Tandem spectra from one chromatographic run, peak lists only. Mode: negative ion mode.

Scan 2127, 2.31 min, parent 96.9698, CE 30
	41.9985 : 509
	60.9931 : 999
	78.9589 : 197
	78.9667 : 215

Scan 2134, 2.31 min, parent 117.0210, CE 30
	59.0138 : 208
	66.0098 : 69
	71.0140 : 188
	73.0294 : 120
	90.0100 : 225
	99.9260 : 124
	117.0205 : 999

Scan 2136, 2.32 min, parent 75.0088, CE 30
	72.9931 : 17
	75.0087 : 999

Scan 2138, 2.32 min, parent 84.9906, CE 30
	41.9986 : 159
	84.9906 : 999

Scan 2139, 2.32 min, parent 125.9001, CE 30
	41.9986 : 173
	70.9464 : 66
	72.9433 : 250
	79.9573 : 98
	82.0300 : 79
	84.0203 : 70
	95.9525 : 209
	98.0363 : 149
	99.9945 : 97
	125.8997 : 999

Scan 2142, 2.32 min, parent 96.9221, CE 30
	41.9985 : 89
	60.9931 : 103
	69.0096 : 43
	78.9588 : 37
	96.9222 : 999

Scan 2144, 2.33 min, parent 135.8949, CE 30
	109.9420 : 999

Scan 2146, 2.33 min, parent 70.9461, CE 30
	41.0032 : 48
	43.0189 : 21
	47.8605 : 19
	64.1019 : 20
	66.9851 : 21
	70.9461 : 999

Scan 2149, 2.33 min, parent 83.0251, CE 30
	41.0146 : 281
	83.0250 : 999

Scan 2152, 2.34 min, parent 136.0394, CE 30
	109.9422 : 999

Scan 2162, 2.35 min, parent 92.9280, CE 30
	65.0145 : 30
	66.0098 : 36
	92.9280 : 999

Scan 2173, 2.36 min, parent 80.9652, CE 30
	79.9574 : 607
	80.0016 : 398
	80.9168 : 295
	80.9652 : 999

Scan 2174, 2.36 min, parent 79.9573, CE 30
	46.6551 : 30
	54.1373 : 34
	59.4877 : 32
	73.3114 : 36
	79.9574 : 999

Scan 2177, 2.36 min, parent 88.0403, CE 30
	41.0033 : 652
	43.0190 : 999
	60.9932 : 505
	70.9462 : 971

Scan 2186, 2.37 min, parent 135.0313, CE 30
	109.9420 : 999

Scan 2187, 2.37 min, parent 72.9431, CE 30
	40.7752 : 131
	42.1965 : 128
	42.9267 : 152
	44.9981 : 803
	72.9430 : 999

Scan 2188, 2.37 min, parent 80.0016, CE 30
	73.8915 : 66
	80.0015 : 999

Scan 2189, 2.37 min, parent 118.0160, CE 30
	44.9983 : 82
	59.0139 : 250
	66.0099 : 237
	71.0141 : 165
	73.0296 : 196
	90.0097 : 315
	118.0162 : 999

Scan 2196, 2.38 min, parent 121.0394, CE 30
	79.9573 : 999
	81.9531 : 64
	89.9654 : 74
	93.0206 : 58

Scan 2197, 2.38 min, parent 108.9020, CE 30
	66.0096 : 197
	70.9462 : 45
	108.9019 : 999

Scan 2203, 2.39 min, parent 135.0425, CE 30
	109.9420 : 999

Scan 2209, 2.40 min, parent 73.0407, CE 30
	40.3410 : 153
	43.5682 : 165
	44.9982 : 999
	56.7457 : 165
	73.0406 : 355

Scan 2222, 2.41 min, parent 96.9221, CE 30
	41.9985 : 84
	49.9001 : 24
	50.9962 : 26
	60.9932 : 128
	78.9593 : 51
	96.9222 : 999

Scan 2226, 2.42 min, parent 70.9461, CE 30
	41.0009 : 18
	41.0032 : 29
	42.8139 : 18
	43.0189 : 32
	44.2998 : 20
	45.8690 : 20
	55.0780 : 18
	61.8431 : 18
	70.9460 : 999

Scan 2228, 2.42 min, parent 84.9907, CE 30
	40.0067 : 107
	40.0194 : 100
	41.0147 : 126
	41.9985 : 140
	84.9908 : 999

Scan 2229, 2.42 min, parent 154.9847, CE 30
	45.9934 : 66
	79.9574 : 44
	80.9652 : 999
	82.9610 : 47

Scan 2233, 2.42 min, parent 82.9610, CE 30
	41.0145 : 468
	82.9610 : 999

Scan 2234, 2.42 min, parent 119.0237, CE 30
	61.9882 : 50
	66.0097 : 46
	79.9573 : 999
	89.9654 : 95
	93.0205 : 166

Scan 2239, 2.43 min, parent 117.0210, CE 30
	56.0139 : 65
	58.0296 : 73
	59.0140 : 198
	71.0140 : 171
	73.0296 : 165
	90.0095 : 242
	99.9258 : 128
	117.0207 : 999

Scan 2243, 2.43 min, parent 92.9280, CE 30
	65.0144 : 32
	66.0097 : 39
	92.9279 : 999

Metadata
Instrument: Thermo Orbitrap Exploris 120
Run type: pooled QC
Sample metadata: material: Tumor cells; chromatography: HILIC; ACQUITY UPLC BEH Amide (150 x 2.1 mm, 1.7 μm)
Data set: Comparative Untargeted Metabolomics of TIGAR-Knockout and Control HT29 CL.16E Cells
